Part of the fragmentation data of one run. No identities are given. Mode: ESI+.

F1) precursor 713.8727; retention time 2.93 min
strong (>30%): 244.1308
medium (5-30%): 110.0695 115.0842 140.0677 189.0844 212.1109 245.1310 263.1490 320.1039 341.1854 388.1439 440.9229 468.2424 474.2757 477.2669 505.5848 515.1382 535.7688 540.3112 548.2701 555.2136 599.5973 623.0372 642.8569 656.3373 670.1539 693.2980 710.8560

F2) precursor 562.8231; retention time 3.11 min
strong (>30%): 199.1463 245.1127
medium (5-30%): 86.0978 131.1142 171.1166 171.1492 191.0783 195.1096 200.1435 214.1268 229.0684 246.1116 299.2250 302.1804 308.1413 313.1014 316.2094 342.1746 342.2433 355.1609 427.2765 455.2653 478.9919 486.2668 555.3314 555.3683 556.3351 557.3430

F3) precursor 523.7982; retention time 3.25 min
strong (>30%): 229.1542
medium (5-30%): 95.0884 156.0721 179.0379 183.1501 187.0642 230.1329 231.1661 251.1512 260.1583 267.0846 267.1107 332.1362 332.2101 345.6599 363.1336 365.0226 376.1595 387.2105 392.1777 395.7263 416.0614 420.8651 432.0419 433.0605 446.1786 478.1833 489.1722

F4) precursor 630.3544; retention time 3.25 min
strong (>30%): 229.1545
medium (5-30%): 110.0721 120.0782 169.0996 183.1494 187.1095 211.1452 215.1055 230.1595
weak (<5%): 116.0729 201.1450 209.1241 233.1416 244.0910 269.0509 271.1320 296.2336 403.1923 410.1442 411.2177 436.0258 466.2359 499.2697 538.2234 543.2791 550.7551 587.9171 588.9783

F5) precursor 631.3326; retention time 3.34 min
strong (>30%): 229.1543
medium (5-30%): 101.1112 187.1080 188.1080 223.1570 230.1582 231.1565 252.1606 461.2885 463.2854 494.2437
weak (<5%): 173.0895 182.1012 189.1465 224.1621 306.1213 315.6768 327.1937 348.1667 459.1660 467.2375 495.2646 523.2279 571.7226 576.3293 580.2952 608.2966 608.3302

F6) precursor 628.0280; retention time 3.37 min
strong (>30%): 187.1086 229.1544
medium (5-30%): 110.0709 213.1514 215.1049 230.1569 251.1503 292.1282 310.2130 347.2186 460.2253 461.2971 495.2154 551.2985 608.2991
weak (<5%): 130.0515 177.0991 197.1289 209.0894 346.6740 394.6954 422.1770 477.2143 493.0748 505.5570 574.2634 584.0623 610.5999

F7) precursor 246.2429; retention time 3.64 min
strong (>30%): 246.2437
medium (5-30%): 88.0775 102.0915 184.0733 200.1983 228.2296
weak (<5%): 97.1014 102.9691 106.0842 107.0891 116.0622 117.0009 120.0477 121.0848 130.8869 156.9308 160.0329 160.0780 167.0443 174.8782 184.2024 202.2174 203.0490 205.0529 212.0698 213.0741 214.0263 227.0575

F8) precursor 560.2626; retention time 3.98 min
strong (>30%): 560.2643
weak (<5%): 131.0032 187.1381 207.1154 285.0278 295.2434 314.0680 324.8851 328.0118 408.4613 424.1569 433.1869 467.8552 479.1316 484.7908 504.2108 506.2218 519.2249 524.2444 525.2025 536.2292 541.2792 542.2657 555.2585 556.2407 556.5101 558.1866 558.2487

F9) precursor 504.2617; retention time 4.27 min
strong (>30%): 504.2591
medium (5-30%): 122.0265 130.0083 176.9003 188.9222 215.9886 234.0850 310.1709 382.1615 425.2698 436.3351 441.6740 448.8800 451.2169 460.2931 466.3215 468.2582 486.2533 502.3221
weak (<5%): 136.0753 255.1516 274.7715 451.1385 464.8451 502.7121

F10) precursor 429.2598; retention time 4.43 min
strong (>30%): 429.2567
medium (5-30%): 133.0624 144.9890 151.0754 154.1179 158.9623 165.0661 206.9303 214.8825 229.0469 250.0849 264.9191 296.0072 296.9695 307.0138 310.8127 327.0753 329.0413 339.2024 412.2522 426.4462
weak (<5%): 295.0424 365.1446 387.0003

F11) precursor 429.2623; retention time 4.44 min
strong (>30%): 429.2603
medium (5-30%): 84.0811 128.9525 149.0981 154.0851 163.1178 174.1347 215.9690 238.1665 255.1106 272.0176 278.0105 282.8707 285.9236 298.9089 312.9411 317.0005 354.1299 369.2336 386.1787 427.2483
weak (<5%): 238.0052

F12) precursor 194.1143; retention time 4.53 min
strong (>30%): 107.0482 135.0447
medium (5-30%): 79.0530 81.9591 94.0636 108.0522 133.0853 134.9791 135.1041 138.0562 153.0647 154.9371 167.0605 168.9205 172.9503
weak (<5%): 153.0914 164.1067

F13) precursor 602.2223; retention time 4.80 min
strong (>30%): 544.2663
medium (5-30%): 86.0960 90.9794 126.9527 175.0344 264.2667 265.9893 298.8115 324.8867 348.8787 356.9130 390.8092 414.8897 454.8062 466.2874 474.9710 475.0102 505.1919 528.8564 544.1987 545.2601 546.2642 547.1379 560.2469 571.2236 577.2426 578.2635 600.2402

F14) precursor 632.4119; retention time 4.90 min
strong (>30%): 355.2638 356.2666 465.2527
medium (5-30%): 337.2513 357.2704 373.2731 431.2770 432.2756 447.2440 466.2561 483.2614
weak (<5%): 227.1436 245.1528 319.2415 374.2743 410.7569 428.2628 428.7730 448.2472

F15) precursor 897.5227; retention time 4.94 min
strong (>30%): 453.2618 489.2353 491.2371
medium (5-30%): 129.1038 355.2626 431.2718 490.2364 492.2386 856.5201
weak (<5%): 84.0445 84.0794 87.1041 88.0409 120.0801 203.1074 227.1002 294.1852 301.2098 542.4445 592.6891 677.2759 716.4485 725.8613 731.7517 739.9192 827.7166 855.5234 861.5532

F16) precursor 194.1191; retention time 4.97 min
strong (>30%): 107.0494 135.0434
medium (5-30%): 96.9939 108.9731 112.9619 122.0706 124.1146 136.0475 144.0786 166.0789 185.0213 186.9875 194.1169
weak (<5%): 135.0058 135.0728

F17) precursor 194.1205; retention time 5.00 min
strong (>30%): 107.0487 135.0434
medium (5-30%): 79.0489 82.0637 84.9544 95.0522 96.0795 108.0499 109.0513 115.9995 136.0476 161.1066 168.9271 172.9107 175.9118 185.1323 194.1165
weak (<5%): 125.9622 177.9111

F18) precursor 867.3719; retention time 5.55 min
strong (>30%): 453.1686
medium (5-30%): 454.1693 455.1694
weak (<5%): 90.9777 200.9552 223.0696 267.1420 268.1665 389.7570 437.1878 446.4417 456.1693 511.2178 555.3693 638.8372 648.8792 653.2653 795.4360

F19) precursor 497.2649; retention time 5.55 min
strong (>30%): 437.1934
medium (5-30%): 83.0613 84.0670 106.9792 124.9868 143.0010 158.9643 185.1394 209.0314 237.0904 239.9289 246.0751 250.9354 252.9466 263.1753 293.0623 293.2098 301.0911 312.8568 314.8275 360.2264 378.8603 413.2688 417.1762 438.0464 438.1954 449.8102 484.7540

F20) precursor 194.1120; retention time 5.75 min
strong (>30%): 107.0494 135.0431
medium (5-30%): 85.9457 108.0518 122.9894 135.0916 136.0469
weak (<5%): 135.1245 143.0000

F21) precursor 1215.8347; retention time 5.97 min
strong (>30%): 823.5374 824.5419 829.5586
medium (5-30%): 437.2631 825.5485 830.5634
weak (<5%): 431.2571 438.2666 449.2584 826.5456 827.5374

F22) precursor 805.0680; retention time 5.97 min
strong (>30%): 415.2817
medium (5-30%): 416.2858 433.2928
weak (<5%): 357.2791 417.2874 434.2957 608.4203

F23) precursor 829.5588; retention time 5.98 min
strong (>30%): 437.1925 437.2652
medium (5-30%): 184.0746 415.2803 438.1968 438.2648 829.5513
weak (<5%): 225.1682 340.6521 419.2609 433.2881 435.2459 439.2244 439.2706 455.2681 573.2484 665.0268 758.5048 825.5251

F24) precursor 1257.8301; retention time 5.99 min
strong (>30%): 473.2418 475.2373
medium (5-30%): 474.2404 476.2470 865.5426 866.5281
weak (<5%): 416.2767 471.2119 477.2462 829.5491 863.5069 867.5355 868.5355

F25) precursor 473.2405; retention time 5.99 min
strong (>30%): 80.9491 415.2780 437.2683
medium (5-30%): 82.9436 140.0720 155.0130 210.9649 239.0238 245.1203 251.0474 306.2788 307.1220 333.1812 358.6865 388.9499 395.2182 416.2804 422.7455 431.2505 433.2915 438.2703 439.2639 449.2671 454.9156 455.2342 455.2824 467.2744 473.2405

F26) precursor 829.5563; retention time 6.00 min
strong (>30%): 437.2645 438.2679
medium (5-30%): 184.0734 357.2728 415.2771 437.1960 438.1938 439.2723 829.5630
weak (<5%): 125.0972 169.1265 377.2205 416.2996 418.2867 431.2592 435.2506 449.2470 450.2506 455.2645 522.2457 573.2397 756.5582

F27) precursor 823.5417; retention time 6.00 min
strong (>30%): 431.2452 437.2648 823.5416
medium (5-30%): 86.0991 184.0739 264.2687 393.1749 410.8303 418.2854 431.1586 433.1481 437.1236 437.1929 438.2981 438.4878 447.2431 449.2518 450.2610 467.2701 473.2458 508.2220 547.2305 574.2230 618.8799 627.3892 642.6008 694.0519 757.5333

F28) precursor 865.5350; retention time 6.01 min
strong (>30%): 473.2444 474.2451 475.2377
medium (5-30%): 80.9485 437.2703 438.2787 476.2343 518.8298 538.2732 830.5995 833.2740
weak (<5%): 82.9446 204.0888 327.2070 345.1001 415.2851 417.2539 474.9840 533.1805 547.3827 573.2482 690.7003 737.4265 795.1933 801.6595 826.4349 839.9879 843.0039

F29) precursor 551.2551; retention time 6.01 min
strong (>30%): 437.2619 438.2707
medium (5-30%): 99.9890 120.0794 128.9499 135.0033 157.0883 158.9607 162.9026 209.1592 301.2169 357.2792 395.2308 411.1759 438.2342 438.3456 447.2049 449.0837 449.2196 453.2749 471.1902 492.2038 505.2451 507.1952 507.2206 508.2107 512.7365 520.2714

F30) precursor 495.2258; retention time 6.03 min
strong (>30%): 437.2632
medium (5-30%): 294.1041 324.1625 360.0845 397.2790 398.2651 413.2286 414.2440 417.1930 429.7315 433.0112 437.2197 438.2859 440.2277
weak (<5%): 298.0497 309.1477 432.2628 435.1308

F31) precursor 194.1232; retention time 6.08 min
strong (>30%): 107.0490 135.0442
medium (5-30%): 108.0522 135.0205 154.0747
weak (<5%): 79.0520 94.0670 95.0500 99.0028 111.9101 121.0737 164.0599

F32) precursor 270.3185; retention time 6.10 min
strong (>30%): 186.2211 270.3179
medium (5-30%): 82.9440 164.9265 174.9372 187.1099 187.2291 193.0576 235.0658

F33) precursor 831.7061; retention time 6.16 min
strong (>30%): 184.0732
medium (5-30%): 104.1104 125.0011 128.9566 130.0414 158.9624 174.9509 185.0863 242.9428 273.1603 278.8883 283.0163 348.8542 352.8411 377.2396 417.3417 420.8824 437.1922 437.2785 479.2286 573.2979 582.9963 605.2678 644.0164 733.8417 770.6771 809.6241 816.5685

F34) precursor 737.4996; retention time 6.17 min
strong (>30%): 184.0732 737.4943
medium (5-30%): 90.9774 140.0684 225.8113 230.1205 238.9268 242.8469 250.1070 258.9630 288.8374 312.8748 366.8748 376.8240 379.2373 421.9664 437.8123 438.1896 502.7875 504.5503 519.2595 533.1350 560.7589 566.8647 570.8948 602.8245 631.0803 656.8348

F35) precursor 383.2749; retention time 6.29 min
strong (>30%): 383.2737
medium (5-30%): 111.0442 173.1297 175.1193 184.0676 198.0789 227.0214 230.0282 290.2570 313.1809 324.3363 329.2499 362.1915 381.0128

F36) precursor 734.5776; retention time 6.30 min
strong (>30%): 184.0726
medium (5-30%): 126.0046 130.0822 158.9712 185.0724 185.1295 200.9538 216.9397 224.8868 226.9472 255.1072 264.2690 271.0494 282.2512 330.9165 331.9496 341.0224 361.1587 371.6523 378.9912 382.9250 386.1782 387.8710 404.1612 435.9961 455.1796 500.2504 533.1042

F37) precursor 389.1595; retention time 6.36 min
strong (>30%): 229.0310 247.0454 287.0608 323.0774
medium (5-30%): 77.0041 91.0527 92.9825 102.9657 128.9554 163.0647 163.1110 167.0950 173.0096 184.8916 211.0214 211.0554 212.0225 249.0395 254.0736 269.0624 288.0591 305.0632 307.0644 314.3474 325.0532 329.2424 342.0981 356.2794

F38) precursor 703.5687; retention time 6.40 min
strong (>30%): 184.0740 226.9532
medium (5-30%): 128.9568 158.9639 185.0761 200.9483 264.2658 277.0303 280.9951 318.8693 332.9128 429.3512
weak (<5%): 80.9488 86.0980 90.9713 148.0782 175.0340 184.0485 236.9256 283.8940 294.9389 345.2245 372.9868 430.8120 435.0243 440.7733 575.3495 627.4954

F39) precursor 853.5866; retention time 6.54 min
strong (>30%): 794.6040 795.6115 853.5793
medium (5-30%): 82.9423 90.9784 126.0529 140.0536 144.0650 145.1242 184.0734 186.0776 187.0805 200.9601 204.0858 227.9499 350.1476 366.1330 378.9162 446.9018 514.6993 582.8600 648.6213 663.0279 668.6403 671.6212 784.5663 792.5978 851.6392

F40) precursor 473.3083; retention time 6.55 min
strong (>30%): 415.3087 473.3069
medium (5-30%): 135.0043 200.2495 227.2027 270.9712 278.1743 339.1596 397.2050 407.2232 435.2493 471.3172

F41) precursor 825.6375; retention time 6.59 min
strong (>30%): 184.0734 642.5817 766.5773
medium (5-30%): 86.0990 640.6110 767.5806 825.6428
weak (<5%): 90.9780 158.9642 186.0038 218.9186 226.9456 245.1552 311.0106 345.2405 370.9006 377.2578 420.8816 432.8713 434.8882 643.5722 644.5833 756.5382 764.5989 765.6021 767.4812 768.5801 823.6880

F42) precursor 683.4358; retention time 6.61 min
strong (>30%): 683.4348
medium (5-30%): 81.0703 158.9577 183.1454 218.9222 243.9679 297.2395 298.8927 341.2081 345.2416 355.2772 377.2448 411.1292 483.4269 590.8170 649.4051 680.4998
weak (<5%): 90.9790 200.9568 216.9251 246.8808 252.8645 320.8622 356.2672 410.9964 514.8935 598.3428 651.3350

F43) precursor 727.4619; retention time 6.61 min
strong (>30%): 252.8788 727.4611
medium (5-30%): 146.9784 151.0352 184.0754 226.9496 227.9504 246.9350 264.9318 284.8279 284.9295 311.2948 313.1887 320.8615 344.9653 352.8327 377.2341 388.8516 422.7490 527.0782 542.4858 545.5042 593.0034 618.3962 622.8118 641.3602 724.7135 725.5670

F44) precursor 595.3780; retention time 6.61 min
strong (>30%): 595.3849
medium (5-30%): 90.9781 127.1109 200.9491 209.0420 254.9132 257.9061 264.2700 267.8524 270.8824 283.2634 294.8885 312.2868 320.8615 346.7817 354.9548 453.3606 491.7607 509.2708 541.1693 548.0989
weak (<5%): 184.8891 254.1735 273.2254 310.9196 331.1665 411.3993 508.2882

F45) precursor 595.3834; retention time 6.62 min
strong (>30%): 595.3803
medium (5-30%): 146.0944 252.8795 311.2983 320.8579
weak (<5%): 120.9874 158.9635 165.0935 253.8522 283.2670 292.1579 310.3098 312.3288 322.8612 326.9002 329.1948 336.9285 345.2357 346.7845 362.8188 395.2261 455.3214 509.2635 537.2818 542.2738 550.1266 592.1216 592.8642

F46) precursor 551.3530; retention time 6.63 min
strong (>30%): 264.2691 551.3559
medium (5-30%): 93.0692 252.2654 265.2697 283.2841 439.3045
weak (<5%): 109.0998 155.0635 158.9588 224.8844 236.9305 251.2540 252.1825 287.0829 311.2963 345.2385 351.2148 391.0426 394.9059 410.3151 412.0907 415.2854 417.2363 443.3114 540.5145 548.3868 548.4263

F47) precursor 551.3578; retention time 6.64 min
strong (>30%): 264.2706 265.2743 551.3562
medium (5-30%): 110.1033 152.1480 158.9608 159.1142 163.0335 184.8876 215.0712 222.9124 223.0037 243.1239 252.2735 266.2622 281.8972 282.2827 293.1692 299.2589 300.9453 322.8696 345.1953 399.2241 413.2807 414.1571 437.2624 548.4123 549.3749

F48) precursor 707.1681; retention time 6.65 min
strong (>30%): 184.0734
medium (5-30%): 86.0954 185.0766 368.1260 707.1606
weak (<5%): 83.0857 149.0458 186.0712 202.9521 230.9622 265.2772 300.9028 320.8662 343.0013 363.1228 364.8568 376.9270 377.2612 378.9029 385.1935 396.1705 438.2782 445.1165 448.1556 564.5275 568.9769 580.9946 585.5770

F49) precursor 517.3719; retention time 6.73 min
strong (>30%): 517.3689
medium (5-30%): 155.0683 184.8911 430.3044
weak (<5%): 128.9502 143.1364 200.9549 203.1031 217.1561 227.1910 244.8445 264.9390 265.9297 281.0702 299.0654 321.2344 323.1532 384.2435 407.2406 434.0755 438.2193 472.8963 475.2438 482.8044 515.4895

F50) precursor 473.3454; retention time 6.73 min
strong (>30%): 473.3438
medium (5-30%): 200.9512 213.0611 387.3344
weak (<5%): 158.9683 195.0831 201.9582 203.0632 236.2100 268.1657 268.9582 402.2341 409.7476 412.1409 418.2999 471.3126

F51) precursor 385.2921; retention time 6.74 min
strong (>30%): 385.2904
medium (5-30%): 82.9456 128.1102 175.0325 184.8918 185.1279 204.9637 242.1390 250.9146 252.8811 287.1425 301.1407 357.0778 369.3600 383.2694
weak (<5%): 184.0626 369.2484

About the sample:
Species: Prevotella oris
Acquired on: maXis
Preparation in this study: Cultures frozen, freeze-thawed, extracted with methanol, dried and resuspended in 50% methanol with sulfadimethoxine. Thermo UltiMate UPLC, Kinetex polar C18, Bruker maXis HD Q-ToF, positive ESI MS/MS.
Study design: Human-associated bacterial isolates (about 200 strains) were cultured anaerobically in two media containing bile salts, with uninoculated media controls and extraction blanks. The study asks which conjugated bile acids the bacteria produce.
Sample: method: polar C18 reverse phase, positive ESI, maXis Q-ToF; extract: methanol; material: bacterial culture; time: 72 h anaerobic incubation; strain: Prevotella oris F0302; medium: fecal culture medium with bile salts
Dataset: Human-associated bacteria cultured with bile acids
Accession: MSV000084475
